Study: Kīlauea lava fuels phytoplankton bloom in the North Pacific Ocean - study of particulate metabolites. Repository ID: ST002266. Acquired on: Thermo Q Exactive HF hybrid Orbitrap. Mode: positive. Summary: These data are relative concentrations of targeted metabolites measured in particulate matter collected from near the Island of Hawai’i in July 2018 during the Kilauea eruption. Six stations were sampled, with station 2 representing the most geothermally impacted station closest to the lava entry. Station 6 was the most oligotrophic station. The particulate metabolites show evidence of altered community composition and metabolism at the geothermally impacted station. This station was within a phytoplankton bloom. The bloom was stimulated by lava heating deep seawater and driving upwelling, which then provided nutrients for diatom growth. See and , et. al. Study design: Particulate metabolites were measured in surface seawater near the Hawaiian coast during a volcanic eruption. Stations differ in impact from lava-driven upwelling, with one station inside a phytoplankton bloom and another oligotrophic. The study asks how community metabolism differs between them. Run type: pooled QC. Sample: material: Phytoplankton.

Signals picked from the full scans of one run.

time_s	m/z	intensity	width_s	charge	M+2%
970	720.0200	9.2e4	212	-	-
971	336.0531	3.4e4	66	-	-
971	340.0475	5.0e4	142	-	-
971	709.0735	8.3e4	184	-	-
972	152.0567	6.2e4	244	-	-
972	719.0574	3.9e4	159	-	-
973	711.0704	1.5e5	219	1	-
975	145.0725	4.2e4	6	-	-
976	91.0296	1.2e5	7	-	-
976	115.0605	3.2e4	32	-	-
976	717.0612	8.3e4	220	-	-
977	91.0296	1.1e5	2	-	-
977	105.0451	1.1e5	79	-	-
980	91.0296	1.0e5	2	-	-
986	144.8903	5.7e4	3	-	-
987	722.0169	5.7e4	173	-	-
988	145.0729	5.0e4	6	-	-
993	110.5222	9.5e4	12	-	-
994	290.7877	3.3e4	148	-	-
995	145.0726	5.1e4	2	-	-
996	114.5586	4.1e5	244	-	-
997	115.5574	8.0e4	129	-	-
997	297.9360	4.4e4	88	-	-
998	110.5222	8.5e4	43	-	-
1000	91.0296	1.0e5	2	-	-
1009	145.0757	3.1e4	11	-	-
1010	144.8900	6.9e4	3	-	-
1010	146.8864	3.2e4	10	-	-
1012	275.8529	8.6e4	158	-	-
1012	294.7821	3.9e4	154	-	-
1012	277.8500	5.6e4	149	-	-
1015	144.1019	3.2e4	102	-	-
1015	273.8556	6.2e4	151	-	-
1016	144.8902	6.6e4	5	-	-
1016	292.7849	5.8e4	151	-	-
1016	145.0730	5.3e4	3	-	-
1021	144.8902	7.1e4	5	-	-
1021	146.8863	3.4e4	6	-	-
1025	179.0637	5.9e4	74	-	-
1026	144.1384	9.9e4	31	-	-
1026	172.1525	9.0e4	15	-	-
1026	186.1852	7.1e4	22	-	-
1027	250.9878	7.9e4	179	-	-
1027	228.2322	7.1e4	18	1	-
1027	199.0536	3.3e4	18	-	-
1030	392.7102	3.4e4	75	-	-
1032	104.1074	1.5e5	125	-	-
1032	144.8899	5.2e4	1	-	-
1033	217.8942	1.1e5	154	-	-
1033	144.5322	3.2e4	10	-	-
1035	169.1700	3.1e4	72	-	-
1037	265.0036	3.6e4	164	-	-
1039	373.7813	3.4e4	71	-	-
1041	144.8902	5.2e4	3	-	-
1042	145.0754	3.5e4	7	-	-
1045	145.0731	4.9e4	6	-	-
1052	144.8900	5.1e4	2	-	-
1055	145.0726	4.8e4	2	-	-
1055	144.8902	6.0e4	3	-	-
1055	169.0886	4.2e4	55	-	-
1056	173.0785	5.5e4	68	-	-
1056	317.8195	4.8e4	77	-	-
1056	714.0285	5.4e4	198	-	-
1056	725.9367	4.1e4	48	-	-
1057	158.1540	1.0e5	243	-	-
1057	309.1309	5.1e4	53	-	-
1057	134.0966	3.5e4	23	-	-
1057	256.2636	3.5e4	94	-	-
1057	300.8874	3.2e4	66	-	-
1057	199.1805	1.5e5	22	1	-
1057	187.1264	1.4e5	16	-	-
1057	228.2322	7.6e4	14	-	-
1057	198.1853	7.6e4	18	-	-
1057	133.0794	3.3e4	23	-	-
1057	140.1433	5.5e4	22	-	-
1058	298.8902	3.8e4	66	-	-
1058	196.8652	9.8e4	74	-	-
1058	316.7764	4.1e4	39	-	-
1058	200.8591	3.6e4	48	-	-
1059	180.0730	5.5e4	8	-	-
1059	144.8901	6.1e4	2	-	-
1059	219.8914	4.7e4	145	-	-
1059	202.9594	3.4e4	131	-	-
1059	315.8223	4.8e4	75	-	-
1059	312.7823	3.4e4	156	-	-
1059	123.0489	4.7e4	6	-	-
1060	196.0069	1.2e5	159	-	-
1060	256.8207	6.9e4	57	-	-
1060	729.9307	3.9e4	39	-	-
1060	375.7782	4.5e4	73	-	-
1061	718.0229	1.2e5	210	-	-
1061	198.8622	1.0e5	63	-	-
1061	198.9651	1.5e5	151	1	-
1061	314.7794	5.6e4	155	-	-
1061	110.5222	4.7e4	21	-	-
1062	194.0098	1.5e5	158	-	-
1062	414.7047	5.3e4	41	-	-
1062	215.8972	8.8e4	156	1	-
1062	254.8237	5.5e4	41	-	-
1062	347.9611	4.8e4	102	-	-
1062	727.9339	4.6e4	51	-	-
1062	144.5320	3.2e4	11	-	-
1062	145.4343	3.2e4	14	-	-
1062	200.9622	1.3e5	144	-	-
1062	121.9746	5.4e4	44	-	-
1062	258.8178	3.5e4	44	-	-
1063	140.9035	6.7e4	45	-	-
1063	145.0735	3.9e4	10	-	-
1064	416.7018	3.4e4	46	-	-
1064	225.1961	8.6e4	120	-	-
1064	415.2116	3.4e4	119	-	-
1064	720.9815	6.5e4	155	-	-
1064	726.9721	3.8e4	85	-	-
1065	281.9582	5.4e4	73	-	-
1065	103.9559	3.2e5	19	-	-
1066	722.9785	7.6e4	156	-	-
1066	96.9223	7.4e4	39	-	-
1066	250.9606	3.5e4	48	-	-
1067	138.9065	9.2e4	44	-	-
1067	173.0672	7.9e4	67	-	-
1067	135.0475	3.1e4	95	-	-
1068	162.9070	1.1e5	43	-	-
1069	203.9336	8.1e4	52	-	-
1069	144.8902	5.8e4	4	-	-
1069	145.0729	5.3e4	4	-	-
1069	718.9853	4.1e4	63	-	-
1070	425.2874	1.3e5	78	-	-
1070	171.0994	3.7e4	54	-	-
1070	341.0086	3.7e4	165	-	-
1070	217.1046	8.1e4	75	-	-
1071	365.1362	5.8e4	31	1	-
1072	223.8967	8.1e4	47	-	-
1072	300.7844	4.0e4	45	-	-
1072	221.8996	2.2e5	49	-	-
1072	343.0057	7.1e4	168	-	-
1072	262.9263	6.1e4	25	-	-
1072	126.1027	3.8e4	2	-	-
1072	201.1503	5.2e4	54	-	-
1073	442.9313	3.3e4	40	-	-
1073	145.4338	3.2e4	7	-	-
1073	345.0028	5.8e4	179	-	-
1073	398.7129	5.7e4	27	-	-
1073	218.1575	5.1e4	68	-	-
1073	325.8405	3.4e4	27	-	-
1073	420.3320	3.5e4	32	-	-
1074	298.7874	1.1e5	60	1	-
1074	724.9753	6.7e4	123	-	-
1074	426.2909	3.3e4	58	-	-
1074	296.7903	1.1e5	58	-	-
1074	514.6312	5.2e4	23	-	-
1074	145.9792	1.6e5	401	-	-
1075	103.9559	4.0e5	11	-	-
1075	107.9672	7.0e4	23	-	-
1075	396.7161	6.2e4	36	-	-
1075	349.9581	3.7e4	93	-	-
1076	180.8730	1.2e5	44	-	-
1076	147.9776	7.3e4	386	-	-
1076	158.9978	3.1e4	97	-	-
1076	170.0964	2.5e5	186	-	-
1076	136.0216	1.8e5	36	-	-
1076	306.8191	6.6e4	23	-	-
1076	145.0752	5.8e4	2	-	-
1076	182.8702	4.1e4	40	-	-
1076	412.7080	3.6e4	32	-	-
1077	200.1466	5.4e5	86	-	-
1077	145.0724	8.4e4	2	-	-
1077	190.9019	8.2e4	22	-	-
1077	308.8163	4.1e4	27	-	-
1077	147.0732	3.8e4	2	-	-
1077	261.1309	3.2e4	77	-	-
